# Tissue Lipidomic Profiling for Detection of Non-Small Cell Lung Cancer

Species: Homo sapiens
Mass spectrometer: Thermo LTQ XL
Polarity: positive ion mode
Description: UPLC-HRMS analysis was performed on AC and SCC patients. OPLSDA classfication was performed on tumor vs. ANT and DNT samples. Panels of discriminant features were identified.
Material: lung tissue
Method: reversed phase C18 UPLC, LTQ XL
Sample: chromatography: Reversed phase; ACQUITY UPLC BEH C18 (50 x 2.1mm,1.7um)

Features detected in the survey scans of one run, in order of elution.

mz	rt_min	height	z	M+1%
1008.895	17.65	4.2e4	1	79
982.879	17.67	1.1e5	1	54
883.772	17.67	5.0e4	1	60
912.836	17.67	2.2e4	-	-
197.192	17.73	2.3e4	-	-
862.822	17.74	1.1e5	1	64
836.806	17.76	7.3e4	1	52
1028.951	17.76	6.2e4	1	81
888.838	17.76	3.3e4	1	59
918.847	17.78	4.8e4	1	52
1365.254	17.78	3.0e4	1	76
890.853	17.78	2.6e4	1	66
892.832	17.79	6.5e4	1	52
984.895	17.87	1.0e5	1	68
1010.910	17.87	4.8e4	1	62
103.653	17.88	3.1e4	-	-
100.763	17.92	5.1e4	-	-
100.874	17.92	2.7e4	-	-
